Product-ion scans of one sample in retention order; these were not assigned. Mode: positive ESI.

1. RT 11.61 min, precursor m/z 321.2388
m/e, INTENSITY
125.017, 6
127.014, 5
138.994, 14
140.991, 11
154.042, 73
155.045, 15
156.039, 59
157.042, 4
167.013, 5
172.063, 8
179.039, 5
180.023, 6
181.035, 4
182.020, 5
182.039, 12
184.034, 11
227.049, 29
228.053, 9
229.046, 25
255.072, 4
256.075, 35
257.081, 16
258.073, 33
259.076, 5
262.019, 8
263.024, 6
264.015, 37
265.018, 7
277.010, 5
291.048, 12
292.049, 11
293.042, 64
294.045, 14
295.039, 11
319.005, 5
319.039, 100

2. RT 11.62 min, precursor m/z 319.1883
m/e, INTENSITY
58.030, 4
117.059, 3
125.015, 10
138.994, 18
140.992, 5
147.070, 4
152.028, 3
154.042, 100
155.047, 6
156.041, 21
167.014, 6
172.063, 10
179.039, 7
180.021, 8
182.021, 3
182.036, 20
184.036, 4
220.103, 4
227.049, 43
228.057, 7
229.050, 10
255.068, 6
256.076, 59
257.081, 8
258.073, 13
262.019, 31
263.025, 5
264.020, 19
275.013, 5
277.016, 3
289.033, 4
291.045, 56
292.048, 12
293.042, 38

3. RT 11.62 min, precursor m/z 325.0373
m/e, INTENSITY
140.991, 3
156.039, 18
157.042, 3
184.033, 3
229.046, 7
258.073, 10
259.076, 4
266.012, 7
295.039, 11
296.042, 4
323.034, 100
325.040, 5

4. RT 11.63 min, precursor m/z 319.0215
m/e, INTENSITY
58.030, 3
125.017, 8
138.995, 20
154.042, 100
155.047, 3
156.039, 14
167.015, 7
172.064, 5
179.040, 9
180.024, 9
182.037, 19
227.049, 45
229.050, 9
255.073, 10
256.076, 48
257.083, 8
258.078, 11
262.018, 35
264.019, 15
275.017, 4
291.045, 58
292.050, 14
293.042, 29

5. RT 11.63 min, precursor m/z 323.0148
m/e, INTENSITY
154.042, 10
156.039, 18
227.052, 5
229.050, 4
256.079, 5
258.073, 8
264.020, 6
293.043, 11
295.043, 4
321.003, 5
321.037, 100

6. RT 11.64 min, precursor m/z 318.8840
m/e, INTENSITY
92.116, 4
125.017, 11
138.996, 23
154.042, 100
167.015, 4
172.064, 4
179.039, 6
180.024, 4
182.039, 17
183.042, 5
227.049, 51
250.019, 3
255.071, 4
256.076, 67
257.082, 13
262.019, 44
263.025, 4
275.017, 6
291.045, 75
292.054, 14
293.046, 6

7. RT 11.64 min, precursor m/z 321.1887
m/e, INTENSITY
92.116, 4
138.996, 5
154.042, 54
155.047, 4
156.039, 27
172.065, 5
182.022, 3
182.039, 6
183.043, 4
184.035, 6
227.049, 25
228.055, 5
229.050, 15
256.076, 31
257.083, 6
258.077, 18
262.021, 4
264.020, 15
265.022, 3
291.048, 4
292.051, 6
293.041, 34
294.048, 4
319.040, 100

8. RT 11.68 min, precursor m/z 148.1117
m/e, INTENSITY
64.928, 19
105.954, 5
123.965, 100
124.968, 4
148.112, 30

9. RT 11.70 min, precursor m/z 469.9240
m/e, INTENSITY
74.098, 5
74.887, 4
76.005, 4
89.060, 98
90.065, 6
90.977, 65
129.988, 100
133.086, 62
134.091, 7
158.966, 23
161.000, 5
164.798, 4
177.114, 6
178.119, 4
195.222, 5
197.163, 5
197.976, 9
226.935, 5
226.955, 23
239.149, 79
240.024, 4
240.156, 10
252.246, 5
265.962, 54

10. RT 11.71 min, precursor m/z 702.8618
m/e, INTENSITY
90.977, 100
154.175, 4
156.117, 3
158.964, 50
195.193, 4
226.952, 60
240.053, 4
347.984, 3
352.978, 4
362.925, 26
430.919, 7
449.361, 4
642.771, 5

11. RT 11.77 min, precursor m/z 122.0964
m/e, INTENSITY
83.061, 1
122.097, 100

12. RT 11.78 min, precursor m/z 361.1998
m/e, INTENSITY
90.977, 100
158.964, 33
197.081, 7
226.951, 23
319.045, 4
321.037, 5

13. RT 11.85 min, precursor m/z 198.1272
m/e, INTENSITY
62.983, 5
74.097, 13
90.977, 100
100.076, 5
129.988, 5
198.128, 54

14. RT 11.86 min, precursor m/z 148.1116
m/e, INTENSITY
64.928, 20
105.955, 7
123.965, 100
135.106, 3
148.112, 42

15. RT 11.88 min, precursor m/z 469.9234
m/e, INTENSITY
78.989, 3
89.061, 39
90.978, 42
112.947, 4
129.988, 100
130.992, 4
133.088, 23
158.966, 19
197.976, 9
208.779, 4
226.954, 23
239.151, 7
265.962, 50
283.179, 9
327.205, 4
425.218, 4
453.350, 5

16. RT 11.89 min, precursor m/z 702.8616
m/e, INTENSITY
54.071, 4
64.096, 5
90.977, 100
92.116, 23
155.998, 6
158.964, 61
171.914, 5
226.952, 76
362.928, 15
615.947, 5

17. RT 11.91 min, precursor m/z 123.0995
m/e, INTENSITY
83.061, 35
92.119, 9
123.101, 100

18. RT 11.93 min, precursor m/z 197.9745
m/e, INTENSITY
62.983, 8
74.098, 12
90.977, 100
100.077, 4
129.989, 6

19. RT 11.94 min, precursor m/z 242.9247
m/e, INTENSITY
65.081, 7
90.978, 100
106.952, 49
107.968, 13
161.020, 14
162.907, 58
162.984, 8

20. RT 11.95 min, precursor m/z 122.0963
m/e, INTENSITY
83.062, 1
122.097, 100

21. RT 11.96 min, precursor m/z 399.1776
m/e, INTENSITY
69.046, 3
95.017, 8
296.264, 5
296.295, 100
297.298, 22
397.323, 20
399.180, 14

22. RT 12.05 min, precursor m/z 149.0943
m/e, INTENSITY
67.030, 100
68.033, 4
68.050, 3
107.061, 7
108.069, 29
149.094, 5

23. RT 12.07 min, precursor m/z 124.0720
m/e, INTENSITY
82.053, 100
83.057, 7
83.062, 32
122.073, 4

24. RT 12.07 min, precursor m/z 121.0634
m/e, INTENSITY
54.035, 4
79.030, 19
81.045, 19
82.053, 100
93.045, 4
121.064, 7

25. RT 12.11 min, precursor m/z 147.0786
m/e, INTENSITY
67.030, 100
105.045, 4
107.061, 6
108.069, 37
147.079, 9

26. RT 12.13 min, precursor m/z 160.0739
m/e, INTENSITY
68.050, 35
79.030, 55
93.045, 31
120.056, 100
121.063, 7
134.071, 3
138.066, 6

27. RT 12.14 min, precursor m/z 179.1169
m/e, INTENSITY
68.050, 5
95.061, 23
110.071, 3
120.056, 4
137.082, 100
138.086, 7
161.082, 3

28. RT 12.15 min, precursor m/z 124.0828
m/e, INTENSITY
82.053, 100
83.056, 5
83.061, 11
84.056, 3

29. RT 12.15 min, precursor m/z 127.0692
m/e, INTENSITY
72.069, 3
83.061, 29
84.056, 100
85.060, 4
125.083, 3
125.091, 15

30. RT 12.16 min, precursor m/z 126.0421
m/e, INTENSITY
82.054, 5
83.057, 8
83.062, 20
84.056, 42
124.087, 100

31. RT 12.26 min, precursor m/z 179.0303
m/e, INTENSITY
68.050, 5
95.061, 21
120.056, 3
137.082, 100
138.086, 6
161.082, 4

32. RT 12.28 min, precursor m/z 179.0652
m/e, INTENSITY
68.050, 5
95.061, 26
120.056, 4
137.082, 100
138.086, 7
161.082, 4

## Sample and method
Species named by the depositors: Law enforcement seizures, Powder
Preparation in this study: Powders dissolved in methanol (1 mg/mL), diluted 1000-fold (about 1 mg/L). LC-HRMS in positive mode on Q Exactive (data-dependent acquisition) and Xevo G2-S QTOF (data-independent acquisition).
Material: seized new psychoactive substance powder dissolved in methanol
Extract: methanol
Data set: 42 New psychoactive substances investigated on Q-Exactive and Xevo G2-S QTOF
Accession: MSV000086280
